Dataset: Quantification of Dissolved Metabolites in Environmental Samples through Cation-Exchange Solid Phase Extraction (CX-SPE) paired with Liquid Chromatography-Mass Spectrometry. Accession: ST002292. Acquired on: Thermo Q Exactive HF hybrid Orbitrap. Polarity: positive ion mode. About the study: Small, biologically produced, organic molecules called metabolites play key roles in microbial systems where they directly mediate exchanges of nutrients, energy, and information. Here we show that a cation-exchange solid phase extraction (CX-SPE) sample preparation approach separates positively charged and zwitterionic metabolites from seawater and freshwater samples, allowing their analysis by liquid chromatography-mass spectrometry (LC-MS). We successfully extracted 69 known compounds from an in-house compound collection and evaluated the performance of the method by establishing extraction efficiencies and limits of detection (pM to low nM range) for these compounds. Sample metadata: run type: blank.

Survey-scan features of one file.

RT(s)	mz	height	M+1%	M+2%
691	130.098	5.7e4	-	-
691	114.103	5.5e4	-	-
691	153.113	2.9e4	-	-
691	116.082	2.9e4	-	-
691	225.087	2.7e4	-	-
691	130.134	2.7e4	-	-
691	99.067	2.5e4	-	-
691	144.113	2.4e4	-	-
691	139.098	2.4e4	-	-
691	141.077	1.9e4	-	-
691	381.109	1.8e4	-	-
691	170.092	1.8e4	-	-
691	160.108	1.7e4	-	-
691	181.108	1.7e4	-	-
691	141.066	1.7e4	-	-
691	141.102	1.7e4	-	-
691	229.118	1.5e4	-	-
691	167.129	1.4e4	-	-
691	177.113	1.4e4	-	-
692	210.998	3.7e4	-	-
692	232.980	2.0e4	-	-
693	150.014	2.0e4	-	-
694	152.118	1.7e4	-	-
694	179.093	1.4e4	-	-
695	112.040	1.6e4	-	-
695	126.970	1.4e4	-	-
696	146.092	4.5e4	-	-
696	180.102	1.4e4	-	-
697	137.071	1.4e4	-	-
697	120.941	1.4e4	-	-
699	128.071	1.5e4	-	-
700	149.060	1.3e4	-	-
701	422.869	1.4e4	-	-
701	67.030	1.3e4	-	-
702	106.053	4.3e4	-	-
702	133.063	2.2e4	-	-
702	339.621	1.4e4	-	-
702	164.136	1.3e4	-	-
703	391.960	1.4e4	-	-
704	148.060	4.1e4	-	-
704	198.185	1.5e4	-	-
704	246.134	1.3e4	-	-
705	102.067	8.5e4	-	-
705	161.128	4.5e4	-	-
705	102.075	2.5e4	-	-
705	141.066	2.2e4	-	-
705	132.077	2.0e4	-	-
705	170.129	1.7e4	-	-
705	127.050	1.6e4	-	-
705	114.055	1.4e4	-	-
705	130.050	1.3e4	-	-
706	90.055	8.1e4	-	-
706	134.096	1.5e4	-	-
706	135.055	1.4e4	-	-
707	112.062	6.6e4	-	-
707	96.056	5.3e4	-	-
707	120.056	3.4e4	-	-
707	97.051	2.1e4	-	-
707	120.081	1.7e4	-	-
707	122.060	1.6e4	-	-
707	140.143	1.6e4	-	-
707	86.097	1.5e4	-	-
707	85.051	1.5e4	-	-
707	169.097	1.3e4	-	-
708	365.105	8.2e4	-	-
708	103.051	3.5e4	-	-
708	133.063	2.0e4	-	-
708	340.041	1.6e4	-	-
709	245.078	5.0e4	-	-
709	76.040	4.5e4	-	-
709	144.081	1.7e4	-	-
709	229.118	1.5e4	-	-
709	107.967	1.3e4	-	-
709	101.079	1.3e4	-	-
710	360.150	3.8e4	-	-
710	136.076	1.6e4	-	-
710	399.347	1.4e4	-	-
711	242.223	1.5e4	-	-
712	587.749	1.7e4	-	-
712	275.277	1.6e4	-	-
712	167.154	1.5e4	-	-
713	84.081	1.7e4	-	-
713	148.097	1.6e4	-	-
713	349.994	1.4e4	-	-
713	153.066	1.3e4	-	-
717	222.950	1.3e4	-	-
718	128.071	1.4e4	-	-
718	158.096	1.4e4	-	-
718	285.228	1.3e4	-	-
719	106.053	4.4e4	-	-
719	133.063	1.9e4	-	-
719	401.887	1.8e4	-	-
719	131.162	1.7e4	-	-
719	422.869	1.6e4	-	-
719	317.997	1.4e4	-	-
720	250.178	1.4e4	-	-
721	80.948	1.1e5	-	-
721	414.839	1.6e4	-	-
722	378.862	2.6e4	-	-
722	336.862	2.4e4	-	-
